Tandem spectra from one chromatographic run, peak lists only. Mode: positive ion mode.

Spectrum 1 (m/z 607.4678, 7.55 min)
m/z 95.0934 6; 99.0858 7; 117.0985 9; 123.1225 7; 131.0748 32; 163.1036 6; 165.0955 26; 175.1386 12; 177.1315 17; 207.1032 9; 219.1448 7; 263.1675 10; 293.2120 8; 337.2378 100; 338.2421 23; 347.1675 6; 405.2116 8; 463.2480 5; 521.2936 7; 579.3386 7; 605.3705 15; 605.8728 16

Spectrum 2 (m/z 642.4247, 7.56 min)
m/z 87.0514 18; 103.0433 20; 115.0819 26; 117.0960 100; 133.0875 16; 137.0634 17; 157.1229 19; 175.1337 84; 224.0956 17; 233.1797 44; 253.1229 16; 313.1974 17; 369.1749 49; 391.1993 34; 457.3343 20; 542.2560 26; 565.3221 18; 606.4081 31; 613.4085 39; 613.9118 17; 614.4001 19; 639.4003 26

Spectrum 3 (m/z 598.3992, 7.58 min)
m/z 87.0493 64; 99.0841 25; 103.0430 44; 108.0903 52; 117.0950 100; 126.0260 34; 131.0755 31; 147.0674 25; 157.1273 35; 175.1371 94; 233.1762 54; 303.1471 26; 337.2570 43; 338.2582 34; 361.1862 36; 462.2690 98; 477.2793 25; 535.3118 30; 562.3694 58; 569.3781 74; 569.8849 61; 593.3511 26

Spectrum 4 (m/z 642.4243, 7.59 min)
m/z 89.0645 25; 99.0852 22; 117.0953 31; 133.0903 17; 157.1083 22; 175.1368 46; 196.1375 100; 214.1481 57; 233.1787 17; 314.1992 47; 333.2388 33; 365.1961 19; 369.1744 19; 391.1977 35; 449.2417 19; 528.3148 15; 606.3802 18; 613.4056 34; 640.4200 34

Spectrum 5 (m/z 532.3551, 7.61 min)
m/z 103.0791 4; 117.0952 4; 131.0737 9; 184.0775 7; 230.1197 4; 371.2451 4; 403.2396 4; 429.2099 4; 496.3354 100; 496.8352 55; 497.3374 16; 497.8391 5; 505.3376 4

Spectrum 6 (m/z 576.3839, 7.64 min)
m/z 87.0451 54; 99.0852 57; 103.0447 72; 104.1142 42; 108.0920 39; 117.0945 69; 118.0994 30; 132.1065 56; 157.1277 100; 175.1355 44; 217.2003 47; 235.2107 51; 253.2201 65; 276.0686 44; 317.1661 31; 375.2047 53; 433.2486 34; 491.2892 34; 540.3583 31; 547.3661 95; 547.8690 32; 573.3555 36

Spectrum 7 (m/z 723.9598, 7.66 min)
m/z 117.0954 46; 131.0736 19; 175.1388 42; 186.1281 26; 210.0451 21; 224.0595 39; 313.2025 22; 322.0921 32; 371.2419 27; 380.1371 72; 424.7269 17; 438.1796 100; 439.1807 21; 496.2221 78; 497.2280 18; 516.3503 18; 545.3714 20; 554.2615 32; 574.3975 32; 603.4124 36; 612.3033 32; 722.4536 48

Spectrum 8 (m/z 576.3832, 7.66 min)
m/z 87.0492 99; 103.0462 84; 115.0803 75; 175.1423 99; 233.1752 97; 429.2868 87; 547.3741 100; 547.8580 74

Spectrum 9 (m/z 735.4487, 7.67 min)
m/z 117.0962 31; 175.1362 25; 186.1279 11; 210.0466 18; 228.0587 13; 233.1771 18; 380.1380 21; 438.1766 31; 496.2171 15; 603.4095 17; 648.9316 11; 649.4308 11; 723.9400 100; 724.4460 75; 724.9429 55; 725.4492 17; 725.9420 12; 731.9231 86; 732.4280 100; 732.9296 47; 733.4310 30; 733.9238 16

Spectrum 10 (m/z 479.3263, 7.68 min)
m/z 165.0950 24; 175.1140 9; 187.0426 14; 191.1053 10; 231.1452 9; 287.2000 10; 326.1935 7; 327.1958 56; 328.2035 16; 395.2600 100; 396.2637 24; 461.3040 16; 462.3181 7

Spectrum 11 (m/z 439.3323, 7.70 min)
m/z 95.0904 10; 105.0735 10; 107.0898 12; 109.1083 15; 119.0894 18; 121.1064 16; 123.0504 16; 123.1204 9; 133.1026 14; 135.1219 23; 137.1001 10; 145.1046 13; 147.1221 18; 161.1371 15; 163.0812 11; 165.0952 100; 175.1153 11; 175.1505 13; 177.0939 10; 191.1092 10; 203.1830 21; 205.1256 21

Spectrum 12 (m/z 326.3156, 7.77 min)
m/z 62.0671 12; 67.0595 6; 69.0756 9; 79.0597 11; 81.0753 28; 83.0908 20; 93.0745 18; 95.0899 36; 97.1057 18; 98.0645 6; 107.0899 14; 109.1060 25; 111.0859 6; 121.1062 25; 123.1219 7; 135.1222 29; 149.1372 13; 247.2465 8; 265.2545 6; 308.2986 100; 309.2833 77; 310.2848 12

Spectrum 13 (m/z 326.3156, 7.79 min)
m/z 62.0658 12; 67.0602 9; 69.0762 27; 79.0595 17; 81.0751 25; 83.0907 32; 93.0752 25; 95.0905 37; 97.0700 11; 97.1062 27; 98.0652 9; 107.0907 19; 109.1060 25; 111.1221 8; 121.1056 39; 123.1202 8; 135.1210 32; 149.1378 15; 265.2556 10; 308.2986 100; 309.2826 68; 310.2869 14

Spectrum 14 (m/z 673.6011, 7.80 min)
m/z 348.2901 100; 349.2942 21; 671.4304 75; 671.9307 54

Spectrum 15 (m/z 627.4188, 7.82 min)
m/z 87.0493 42; 99.0842 37; 103.0427 64; 108.0903 44; 115.0786 24; 117.0941 100; 157.1075 24; 175.1356 73; 233.1786 37; 317.1786 23; 331.2162 27; 335.1895 30; 361.1856 53; 419.2266 37; 447.2900 31; 477.2739 25; 535.3137 22; 593.3582 27; 598.4056 72; 598.9039 44; 599.4125 35; 624.0364 69

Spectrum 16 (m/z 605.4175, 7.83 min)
m/z 79.0719 5; 87.0480 10; 99.0853 16; 103.0448 5; 108.0916 9; 115.0796 11; 117.0957 24; 133.0934 5; 147.1223 6; 157.1280 20; 165.0959 100; 166.0977 9; 175.1376 17; 233.1762 8; 375.2005 5; 431.3940 8; 547.3705 5; 547.6993 6; 549.3246 7; 576.3936 8; 576.8965 6; 602.3936 5

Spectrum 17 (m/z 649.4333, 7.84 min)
m/z 99.0866 33; 115.0771 26; 117.0952 57; 131.0775 43; 165.0965 20; 175.1389 45; 233.1772 23; 255.1646 21; 335.2570 27; 347.1727 26; 405.2103 34; 463.2570 20; 471.3845 100; 472.3890 32; 620.9182 27; 647.4448 40

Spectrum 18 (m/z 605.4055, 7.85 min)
m/z 87.0527 14; 99.0855 9; 103.0444 14; 108.0912 9; 115.0804 11; 117.0962 24; 131.0754 9; 157.1273 16; 165.0949 100; 166.0983 8; 175.1369 18; 216.1038 9; 317.1638 10; 375.2006 11; 431.3867 10; 491.2822 10; 547.3657 17; 547.6998 16; 576.3880 42; 576.8923 17; 602.4086 9; 603.4295 11

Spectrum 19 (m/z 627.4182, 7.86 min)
m/z 103.0431 28; 109.1032 22; 117.0957 18; 131.0764 63; 157.1263 19; 175.1373 26; 279.2348 38; 419.2227 18; 477.2733 19; 598.4025 24; 598.8940 18; 624.0377 100; 624.4008 27; 625.0403 15; 625.2994 22; 625.4185 15; 625.9000 15

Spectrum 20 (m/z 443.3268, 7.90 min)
m/z 93.0755 3; 109.1055 4; 121.1067 4; 123.0877 3; 123.1211 3; 135.1213 4; 149.1007 42; 149.1351 4; 150.1026 4; 151.0798 100; 152.0830 14; 165.0970 6; 177.0965 5; 191.1108 35; 192.1139 3; 205.1264 13; 206.1308 3; 425.3073 3; 443.3261 5

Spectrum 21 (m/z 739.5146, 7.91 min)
m/z 86.1016 52; 116.0756 34; 117.0943 6; 120.0852 52; 121.0887 6; 175.1368 6; 233.1686 25; 234.1739 4; 261.1635 16; 263.1431 100; 264.1451 14; 346.2773 14; 364.2871 14; 365.2918 6; 459.3616 99; 460.3645 34; 461.3662 4; 477.3705 18; 478.3747 7; 624.4431 5; 737.4883 21; 737.9899 20

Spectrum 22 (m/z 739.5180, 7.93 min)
m/z 86.1017 81; 87.1051 6; 116.0753 50; 117.0948 16; 120.0848 55; 121.0886 9; 157.1268 7; 175.1366 8; 233.1688 24; 261.1644 16; 263.1425 100; 264.1457 18; 346.2782 19; 364.2863 13; 365.2881 6; 459.3604 94; 460.3643 39; 461.3670 7; 477.3699 19; 478.3719 8; 737.4860 66; 737.9860 59

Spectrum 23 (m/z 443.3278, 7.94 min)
m/z 95.0900 6; 109.1042 5; 121.1052 7; 123.1196 4; 133.1055 4; 135.1227 4; 147.1201 4; 149.0998 15; 151.0794 100; 152.0818 10; 165.0955 9; 177.0950 8; 187.1550 4; 189.1318 5; 190.0908 5; 191.1104 30; 192.1146 9; 203.1151 4; 205.1258 35; 206.1300 5; 237.1898 4; 443.3333 7

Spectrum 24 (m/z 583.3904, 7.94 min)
m/z 99.0851 33; 117.0582 34; 117.0972 35; 132.1037 38; 145.0903 52; 175.1362 42; 331.1955 41; 339.2903 53; 340.2993 34; 389.2138 51; 447.3034 31; 465.3000 39; 505.3028 40; 554.3766 100; 554.8734 39; 581.3792 37

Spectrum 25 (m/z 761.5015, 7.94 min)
m/z 108.0909 4; 117.0951 13; 175.1371 9; 186.1306 4; 210.0475 7; 233.1818 5; 331.2101 4; 389.2564 4; 447.2941 4; 752.9573 9; 753.4645 7; 753.9690 4; 758.4520 3; 758.9752 4; 759.4996 100; 760.0002 79

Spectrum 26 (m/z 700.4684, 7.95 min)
m/z 87.0494 20; 103.0438 18; 108.0906 32; 115.0797 22; 117.0957 100; 131.0745 31; 133.0921 16; 137.1115 22; 147.0712 13; 157.1100 17; 157.1263 21; 175.1385 67; 186.1286 18; 233.1797 28; 291.2113 13; 333.1599 19; 389.2527 16; 391.1973 17; 449.2408 19; 507.2881 16; 671.4475 21; 671.9315 19

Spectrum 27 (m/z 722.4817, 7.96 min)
m/z 87.0492 58; 99.0865 27; 103.0448 25; 108.0903 46; 115.0801 23; 117.0943 100; 137.1110 21; 157.1066 39; 157.1255 27; 175.1344 82; 176.1427 24; 177.1180 18; 215.1442 17; 233.1752 20; 313.2002 21; 319.1396 25; 371.2494 21; 377.1840 20; 407.2286 18; 435.2201 26; 667.3909 43; 719.4299 19

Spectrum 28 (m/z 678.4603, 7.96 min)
m/z 79.0701 11; 81.0368 10; 87.0480 38; 99.0856 33; 103.0441 15; 108.0913 58; 115.0795 30; 117.0955 100; 131.0722 16; 137.1120 20; 157.1272 51; 175.1373 76; 233.1792 33; 234.1791 11; 389.2528 11; 447.2973 11; 463.2574 13; 579.3393 10; 636.3656 12; 642.4165 11; 675.4336 13; 676.4116 12

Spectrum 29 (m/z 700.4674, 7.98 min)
m/z 99.0849 19; 103.0440 24; 108.0906 20; 117.0947 100; 133.0908 14; 137.1124 17; 157.1280 18; 175.1367 40; 207.1276 18; 233.1770 32; 255.1632 18; 313.2012 26; 333.1523 15; 389.2619 17; 391.1950 18; 447.2943 17; 449.2321 18; 565.3229 13; 623.3626 29; 671.4510 38; 671.9490 26; 681.4086 17

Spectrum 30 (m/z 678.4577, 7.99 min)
m/z 81.0371 20; 87.0492 25; 99.0847 30; 101.1015 22; 103.0435 26; 108.0910 37; 115.0817 23; 117.0952 100; 131.0747 16; 137.1105 29; 157.1071 18; 157.1274 47; 175.1385 64; 233.1791 27; 389.2590 17; 405.2127 16; 447.2920 16; 463.2553 19; 521.2939 15; 579.3369 16; 649.4312 22; 675.4326 23

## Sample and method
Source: Mus musculus
Instrument: impact
Run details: method: LC-MS C18 positive ESI, maXis Impact; infection phase: post; treatment: Trypanosoma cruzi infection (CL+Luc); latitude and longitude as deposited: 32.84 N, 117.26 W; health: Chagas disease (infected); time: day 24 post-infection; extract: 50% methanol; material: feces
Keywords: Chagas, fecal, Trypanosoma cruzi
Accession: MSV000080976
